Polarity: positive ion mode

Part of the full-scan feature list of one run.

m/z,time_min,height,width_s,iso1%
229.139,8.24,6.6e3,3,-
494.564,8.26,1.3e4,3,32
384.309,8.27,2.9e3,13,-
149.081,8.28,5.4e3,120,-
399.250,8.28,2.7e3,37,-
578.415,8.28,2.2e3,22,-
428.335,8.28,7.6e3,25,29
217.107,8.30,7.3e3,3,-
336.325,8.30,5.8e3,4,-
568.429,8.31,7.6e3,3,34
516.387,8.31,4.7e3,32,-
217.104,8.31,7.4e3,7,-
640.586,8.31,6.7e3,3,35
639.498,8.31,2.9e3,4,-
568.565,8.31,2.6e3,4,35
748.524,8.32,2.2e3,27,-
271.154,8.32,2.2e3,4,-
768.580,8.33,3.5e3,9,-
133.063,8.33,2.3e3,33,-
118.121,8.34,7.7e3,19,-
610.577,8.34,7.2e3,3,42
666.481,8.34,2.6e3,3,-
230.138,8.34,2.5e3,1,-
357.137,8.35,6.7e3,81,-
218.148,8.36,2.8e3,3,-
272.156,8.36,2.5e3,5,-
341.303,8.37,4.1e3,4,25
312.089,8.37,3.7e3,4,21
633.149,8.39,8.9e3,2,51
371.098,8.39,3.9e3,2,35
355.069,8.39,3.5e3,3,30
371.105,8.39,3.2e3,3,-
236.070,8.40,5.1e3,9,-
445.332,8.40,3.3e3,7,-
384.309,8.40,2.5e3,15,-
229.139,8.41,7.2e3,11,-
299.139,8.43,6.0e3,3,19
820.612,8.43,3.8e3,4,36
585.267,8.43,2.5e3,3,-
406.266,8.43,5.6e3,7,-
230.141,8.43,2.8e3,13,-
776.586,8.45,6.9e3,3,31
828.548,8.45,7.2e3,25,46
721.645,8.46,3.2e3,5,41
779.538,8.46,3.2e3,7,-
734.565,8.46,3.2e3,32,-
709.510,8.47,1.5e4,11,21
737.516,8.47,4.7e3,4,49
522.595,8.47,1.4e4,4,35
247.167,8.47,5.2e3,34,18
567.378,8.48,1.4e4,3,28
415.334,8.48,3.3e3,3,36
693.491,8.48,9.2e3,4,33
607.390,8.48,4.4e3,11,42
593.393,8.50,6.0e3,3,32
672.539,8.50,2.3e3,5,49
649.463,8.50,1.6e4,4,33
312.329,8.51,1.2e4,2,-
366.375,8.51,7.8e3,1,-
280.098,8.51,7.2e3,3,-
167.992,8.51,4.6e3,2,-
285.299,8.51,4.4e3,3,-
132.055,8.51,3.1e3,1,-
339.348,8.51,2.8e3,7,-
685.433,8.51,1.6e4,11,38
757.554,8.51,4.9e3,46,-
427.305,8.52,6.3e3,89,-
359.240,8.52,6.1e3,75,-
628.514,8.52,4.5e3,4,35
245.099,8.52,2.6e3,15,-
540.463,8.52,9.3e3,4,30
584.486,8.52,8.2e3,4,-
706.588,8.52,2.4e3,6,-
473.360,8.53,1.2e4,5,25
512.430,8.53,6.6e3,4,32
768.584,8.53,2.4e3,10,-
526.519,8.53,2.9e3,7,42
229.139,8.54,7.9e3,15,-
310.311,8.54,4.4e3,11,-
638.609,8.55,4.7e3,4,49
229.142,8.55,8.1e3,6,-
139.096,8.55,2.2e3,17,-
445.337,8.56,3.0e3,5,-
190.107,8.57,2.9e3,114,-
560.412,8.57,2.4e3,13,-
406.263,8.58,5.1e3,19,-
280.098,8.58,4.2e3,4,-
371.247,8.58,2.5e3,3,-
133.070,8.58,2.2e3,2,-
149.022,8.59,1.3e4,4,-
429.239,8.59,7.8e3,4,26
167.032,8.59,3.4e3,5,-
121.028,8.60,4.1e3,4,-
445.334,8.60,2.3e3,19,-
166.106,8.61,6.6e3,40,-
150.102,8.61,5.0e3,148,-
520.508,8.62,2.3e3,8,-
230.141,8.63,2.8e3,3,-
744.557,8.63,2.7e3,5,-
220.023,8.64,5.8e3,27,20
